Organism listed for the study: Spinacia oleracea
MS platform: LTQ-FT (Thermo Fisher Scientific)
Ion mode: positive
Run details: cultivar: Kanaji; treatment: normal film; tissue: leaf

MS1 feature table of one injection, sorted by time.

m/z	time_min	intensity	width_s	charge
959.488	23.74	1.3e4	8	-
394.898	23.74	1.3e4	34	-
955.460	23.74	1.3e4	8	2
1268.594	23.78	1.9e4	8	-
665.391	23.78	1.7e4	10	-
789.784	23.78	1.7e4	22	-
691.079	23.78	1.5e4	18	-
502.595	23.78	1.3e4	18	-
921.412	23.78	1.3e4	18	-
460.719	23.78	1.2e4	12	-
425.279	23.78	1.1e4	14	-
1105.685	23.78	1.1e4	10	-
841.424	23.81	2.8e4	10	1
987.482	23.81	2.1e4	10	1
677.355	23.81	1.6e4	14	1
1105.506	23.81	7.1e3	20	-
691.071	23.84	2.0e4	16	-
1177.495	23.84	1.7e4	10	-
614.287	23.84	1.7e4	8	-
552.859	23.84	1.6e4	20	-
1137.534	23.84	1.6e4	6	-
394.902	23.84	1.3e4	22	-
378.030	23.84	8.0e3	25	-
266.233	23.84	7.2e3	16	-
345.540	23.84	6.8e3	14	-
269.139	23.88	1.6e4	10	-
408.618	23.88	1.4e4	8	-
381.036	23.88	9.3e3	34	-
553.251	23.91	1.9e4	8	-
839.337	23.94	1.2e4	12	1
739.392	23.97	2.0e4	8	-
721.380	23.97	1.4e4	7	-
855.404	24.01	2.3e4	10	1
691.032	24.01	1.8e4	22	-
614.253	24.01	1.6e4	25	-
552.824	24.01	1.3e4	18	-
1139.657	24.01	9.3e3	43	1
502.572	24.01	8.8e3	14	-
460.692	24.01	8.6e3	22	-
612.210	24.01	7.3e3	30	-
622.215	24.04	1.3e4	12	-
541.282	24.04	1.3e4	18	-
696.297	24.04	1.0e4	12	-
469.355	24.04	9.0e3	22	-
818.414	24.04	7.3e3	36	-
423.623	24.07	1.9e4	6	-
614.243	24.07	1.7e4	12	-
663.268	24.07	1.1e4	10	-
1105.618	24.07	1.1e4	11	-
394.874	24.07	1.0e4	18	-
552.815	24.07	1.0e4	10	-
1233.530	24.07	7.6e3	6	2
375.156	24.10	1.7e4	8	-
309.998	24.10	1.0e4	28	-
915.461	24.14	1.9e4	8	-
509.130	24.14	1.6e4	10	-
394.886	24.14	1.5e4	28	-
408.609	24.14	1.5e4	8	-
425.260	24.14	1.3e4	26	-
502.579	24.14	1.3e4	18	-
460.699	24.14	1.2e4	20	-
519.208	24.14	1.0e4	10	-
770.268	24.14	8.2e3	10	-
614.290	24.17	1.4e4	12	-
691.076	24.17	1.4e4	6	-
1105.700	24.17	7.7e3	18	-
789.756	24.21	1.5e4	41	-
709.273	24.21	7.0e3	10	-
308.001	24.24	1.1e4	25	-
667.225	24.24	7.9e3	8	-
691.053	24.27	1.9e4	25	-
614.271	24.27	1.8e4	25	-
611.289	24.27	1.7e4	71	-
788.278	24.27	1.5e4	8	-
552.845	24.27	1.5e4	39	-
789.771	24.27	1.4e4	31	-
425.269	24.27	1.1e4	25	-
977.257	24.27	7.8e3	9	-
236.184	24.30	2.0e4	23	-
1323.589	24.30	1.4e4	9	-
825.393	24.30	1.4e4	17	1
789.745	24.33	1.4e4	11	-
425.250	24.33	9.3e3	11	-
502.570	24.33	8.7e3	19	-
366.176	24.36	1.6e4	8	-
653.302	24.36	1.3e4	21	1
1149.485	24.36	1.2e4	15	-
704.241	24.36	1.2e4	8	-
502.593	24.36	1.1e4	23	-
339.071	24.36	7.9e3	10	-
762.299	24.36	7.5e3	9	-
789.733	24.40	7.2e3	21	-
537.125	24.43	1.0e4	8	-
381.036	24.43	8.9e3	16	-
308.001	24.43	8.4e3	10	-
653.636	24.46	1.5e4	21	-
688.182	24.46	1.4e4	17	1
715.093	24.46	8.8e3	12	-
266.233	24.46	8.4e3	41	-
309.998	24.46	8.2e3	35	-
719.105	24.46	7.8e3	16	-
356.098	24.46	7.3e3	16	-
433.207	24.46	7.3e3	8	-
979.274	24.46	6.8e3	10	-
823.174	24.50	2.7e4	10	1
485.109	24.50	2.2e4	12	1
1148.482	24.50	1.4e4	17	2
1370.295	24.50	1.1e4	12	1
1353.268	24.50	1.0e4	10	1
1149.987	24.50	8.2e3	17	-
653.970	24.50	7.1e3	19	-
691.066	24.53	1.4e4	6	-
614.285	24.53	1.2e4	8	-
552.857	24.53	1.1e4	8	-
766.325	24.53	1.0e4	16	3
1285.413	24.53	9.7e3	17	-
853.387	24.56	2.2e4	14	1
517.193	24.56	1.1e4	14	-
544.203	24.56	8.8e3	10	-
848.299	24.56	7.3e3	8	-
817.221	24.59	2.3e4	10	1
1105.638	24.59	9.1e3	14	-
552.830	24.62	1.4e4	8	-
394.881	24.62	1.2e4	15	-
921.373	24.62	1.0e4	14	-
502.574	24.62	9.5e3	8	-
381.036	24.62	9.0e3	23	-
460.694	24.62	8.8e3	13	-
540.947	24.66	2.5e4	17	-
839.408	24.66	1.1e4	8	-
1036.500	24.66	8.9e3	8	1
614.267	24.69	2.3e4	7	-
597.240	24.69	2.3e4	7	1
1191.547	24.69	1.3e4	13	1
425.265	24.69	1.1e4	15	-
460.703	24.69	1.1e4	17	-
551.854	24.69	9.4e3	22	-
382.030	24.69	8.4e3	26	-
308.001	24.72	1.0e4	18	-
1140.660	24.72	1.0e4	15	1
755.335	24.75	2.1e4	9	1
1123.682	24.75	2.1e4	20	-
350.117	24.75	2.0e4	27	1
691.072	24.75	1.6e4	12	-
611.365	24.75	1.2e4	9	-
469.354	24.75	1.0e4	15	-
1120.733	24.75	9.7e3	20	-
541.281	24.78	1.2e4	17	-
612.210	24.78	8.3e3	18	-
266.233	24.78	7.9e3	25	-
236.184	24.81	2.1e4	18	-
574.281	24.81	1.4e4	7	-
1075.534	24.84	2.3e4	7	-
552.820	24.84	1.9e4	10	-
823.375	24.84	7.7e3	20	-
431.192	24.86	2.3e4	7	-
269.139	24.86	1.4e4	8	-
394.898	24.86	1.4e4	17	-
448.219	24.86	8.4e3	10	-
368.572	24.86	7.3e3	12	-
691.052	24.89	2.2e4	7	-
921.394	24.89	1.5e4	10	-
502.585	24.89	1.4e4	18	-
425.266	24.89	1.3e4	18	-
460.707	24.89	1.3e4	10	-
1072.470	24.89	1.2e4	13	-
425.274	24.89	1.0e4	17	-
614.286	24.92	2.6e4	8	-
691.067	24.92	2.5e4	7	-
552.857	24.92	2.3e4	17	-
789.790	24.92	2.1e4	12	-
262.056	24.92	1.7e4	10	-
544.204	24.92	1.6e4	8	-
1071.469	24.92	1.6e4	13	2
425.278	24.92	1.5e4	14	-
460.716	24.92	1.5e4	14	-
174.371	24.92	1.4e4	10	-
394.893	24.92	1.3e4	20	-
347.076	24.92	1.2e4	7	-
174.369	24.92	1.1e4	7	-
368.567	24.92	8.9e3	12	-
394.908	24.92	7.6e3	14	-
327.717	24.92	6.8e3	14	-
523.134	24.92	6.8e3	8	-
614.260	24.95	2.6e4	12	-
522.603	24.95	2.3e4	8	-
552.838	24.95	2.2e4	17	-
460.698	24.95	1.7e4	8	-
1062.241	24.95	1.6e4	10	1
502.579	24.95	1.6e4	8	-
345.525	24.95	9.4e3	12	-
691.044	24.97	2.8e4	13	-
789.761	24.97	2.2e4	13	-
394.886	24.97	1.9e4	8	-
425.260	24.97	1.8e4	10	-
1105.651	24.97	1.6e4	12	-
921.383	24.97	1.5e4	17	-
368.560	24.97	1.2e4	10	-
595.131	24.97	9.4e3	8	-
523.125	25.00	1.8e4	10	-
309.998	25.00	9.7e3	20	-
614.267	25.03	1.9e4	20	-
825.393	25.06	1.8e4	25	1
588.260	25.06	8.9e3	7	-
266.233	25.06	7.6e3	15	-
567.136	25.06	7.0e3	8	-
677.283	25.09	2.7e4	19	1
308.001	25.09	1.0e4	15	-
921.301	25.11	8.2e3	8	-
541.282	25.17	1.3e4	19	-
405.207	25.17	7.4e3	32	-
666.262	25.20	1.7e4	7	-
469.355	25.20	1.3e4	45	1
552.829	25.23	9.7e3	12	-
425.258	25.23	8.7e3	9	-
789.748	25.26	9.5e3	19	-
669.168	25.29	2.8e4	9	-
350.117	25.29	2.1e4	27	-
381.036	25.32	9.6e3	55	-
451.164	25.35	2.7e4	9	1
1119.730	25.35	2.6e4	143	1
541.282	25.35	1.4e4	11	-
266.233	25.35	7.5e3	29	-
308.001	25.37	9.9e3	12	-
691.049	25.40	1.6e4	15	-
772.362	25.40	1.2e4	6	-
502.587	25.40	1.0e4	17	-
460.705	25.40	8.6e3	27	-
717.256	25.40	8.4e3	8	-
552.863	25.40	7.7e3	15	-
425.279	25.40	7.2e3	22	-
226.437	25.43	2.5e4	8	3
695.294	25.43	2.3e4	11	1
1357.593	25.43	2.2e4	6	1
691.064	25.43	1.9e4	10	-
339.654	25.43	1.5e4	9	-
789.784	25.43	1.4e4	6	-
552.853	25.43	1.4e4	15	-
394.896	25.43	1.3e4	19	-
1382.065	25.43	1.2e4	27	-
1149.562	25.43	1.2e4	6	2
425.273	25.43	1.1e4	25	-
679.801	25.43	1.1e4	6	-
460.712	25.43	1.0e4	25	-
1287.575	25.43	1.0e4	9	1
502.595	25.43	9.9e3	25	-
368.571	25.43	9.0e3	8	-
696.325	25.43	8.7e3	8	-
701.281	25.43	8.5e3	8	-
1089.014	25.51	9.6e3	10	-
691.027	25.53	1.5e4	8	-
368.550	25.53	6.9e3	8	-
350.117	25.56	2.2e4	18	-
523.146	25.56	1.9e4	8	1
1139.657	25.56	1.4e4	42	1
552.821	25.56	1.2e4	12	-
502.566	25.56	8.9e3	10	-
460.687	25.56	7.0e3	20	-
614.244	25.59	1.4e4	13	-
921.360	25.59	8.9e3	8	-
551.353	25.62	1.2e4	49	-
679.370	25.62	8.7e3	8	1
693.278	25.65	1.5e4	10	1
309.998	25.65	9.4e3	33	-
541.282	25.67	1.5e4	13	-
394.884	25.67	1.2e4	40	-
368.558	25.67	9.0e3	15	-
268.561	25.70	1.6e4	5	-
552.832	25.70	1.6e4	12	-
502.593	25.70	1.2e4	10	-
249.206	25.70	8.3e3	32	-
368.570	25.70	7.5e3	19	-
572.265	25.73	2.5e4	8	-
614.277	25.73	1.9e4	7	-
691.059	25.73	1.9e4	7	-
552.850	25.73	1.6e4	7	-
789.778	25.73	1.5e4	10	-
460.710	25.73	1.1e4	10	-
552.860	25.73	8.0e3	15	-
394.902	25.73	7.7e3	19	-
537.094	25.76	1.5e4	7	1
691.043	25.78	2.7e4	10	-
614.261	25.78	2.6e4	7	-
552.840	25.78	2.3e4	9	-
789.764	25.78	2.2e4	19	-
1090.271	25.78	2.1e4	9	1
361.092	25.78	2.1e4	7	-
269.063	25.78	2.0e4	9	-
394.887	25.78	1.8e4	7	-
921.384	25.78	1.7e4	19	-
460.697	25.78	1.7e4	7	-
502.579	25.78	1.6e4	15	-
1105.647	25.78	1.6e4	14	-
425.259	25.78	1.6e4	7	-
1382.047	25.78	1.6e4	24	-
179.041	25.78	1.2e4	7	-
179.043	25.78	1.2e4	12	-
368.562	25.78	9.9e3	19	-
886.237	25.78	9.1e3	12	-
382.030	25.78	7.3e3	15	-
1347.541	25.78	7.0e3	9	-
266.233	25.78	6.9e3	19	-
1078.476	25.81	1.7e4	14	2
368.565	25.81	1.1e4	21	-
1073.142	25.81	9.6e3	11	-
537.144	25.81	9.1e3	9	1
345.529	25.81	7.0e3	21	-
378.030	25.81	6.9e3	24	-
552.818	25.84	2.2e4	12	-
394.874	25.84	2.0e4	7	-
789.732	25.84	1.9e4	5	-
502.563	25.84	1.6e4	5	-
425.249	25.84	1.6e4	7	-
368.549	25.84	1.5e4	5	-
345.517	25.84	9.6e3	5	-
502.585	25.87	1.4e4	21	-
552.824	25.87	9.0e3	10	-
394.892	25.90	1.7e4	24	-
1213.402	25.90	9.9e3	7	-
693.278	25.93	2.7e4	12	1
1012.614	25.93	2.3e4	7	-
659.273	25.93	2.2e4	7	1
350.117	25.93	1.9e4	19	1
1012.864	25.93	1.5e4	7	-
425.265	25.93	1.4e4	22	-
460.704	25.93	1.4e4	22	-
1013.116	25.93	1.2e4	7	-
1349.483	25.93	9.8e3	9	3
614.268	25.96	2.3e4	30	-
1093.496	25.96	1.1e4	7	1
249.206	25.96	8.0e3	14	-
455.353	25.99	7.5e3	9	-
552.854	26.05	8.2e3	12	-
309.998	26.08	9.8e3	28	-
691.065	26.08	8.2e3	23	-
394.896	26.08	7.8e3	25	-
552.846	26.10	1.3e4	18	-
551.854	26.10	9.7e3	28	2
625.277	26.10	8.4e3	95	-
266.233	26.10	8.3e3	16	-
762.349	26.13	2.7e4	7	1
783.164	26.13	2.1e4	9	1
350.117	26.13	2.0e4	22	1
308.001	26.13	9.2e3	21	-
455.353	26.13	9.1e3	11	-
236.184	26.17	2.0e4	25	-
691.020	26.20	1.3e4	9	-
1139.657	26.20	1.3e4	60	-
614.244	26.20	1.1e4	9	-
850.366	26.20	8.8e3	9	1
394.875	26.20	7.9e3	7	-
460.688	26.20	6.9e3	13	-
691.034	26.23	1.4e4	18	-
502.569	26.23	8.7e3	7	-
921.359	26.23	8.3e3	9	-
266.233	26.26	7.7e3	15	-
425.263	26.29	1.1e4	21	-
1382.054	26.29	9.7e3	7	-
1008.615	26.32	1.0e4	13	-
921.404	26.32	8.0e3	19	-
1008.865	26.32	7.6e3	9	-
1414.653	26.38	2.7e4	8	1
1119.526	26.38	2.6e4	8	1
587.219	26.38	1.4e4	8	-
1398.129	26.38	1.1e4	8	-
503.338	26.38	1.1e4	8	-
1235.575	26.38	9.9e3	8	-
1006.488	26.38	7.3e3	9	-
502.598	26.38	6.9e3	19	-
377.217	26.41	2.6e4	8	1
765.299	26.41	1.3e4	8	-
308.001	26.41	9.2e3	17	-
394.244	26.41	8.7e3	8	-
614.255	26.45	1.6e4	36	-
691.038	26.45	1.6e4	11	-
552.833	26.45	1.4e4	24	-
425.256	26.45	7.1e3	15	-
381.036	26.48	1.1e4	111	-
309.998	26.48	1.0e4	42	-
552.827	26.48	8.3e3	11	-
679.370	26.51	2.3e4	15	1
825.429	26.51	2.0e4	8	1
1283.588	26.51	1.3e4	8	-
987.482	26.51	1.2e4	8	1
502.579	26.51	1.1e4	9	-
394.885	26.51	1.0e4	11	-
460.698	26.51	1.0e4	45	-
1103.533	26.51	8.4e3	9	1
266.233	26.51	7.5e3	22	-
308.001	26.54	9.8e3	25	-
609.146	26.57	2.6e4	7	1
677.354	26.57	1.9e4	7	-
614.244	26.57	1.5e4	11	-
810.388	26.57	1.4e4	598	-
552.821	26.57	1.3e4	11	-
789.738	26.57	1.2e4	22	-
921.351	26.57	9.8e3	11	-
394.874	26.57	9.0e3	15	-
425.247	26.57	8.2e3	11	-
350.117	26.60	2.1e4	26	-
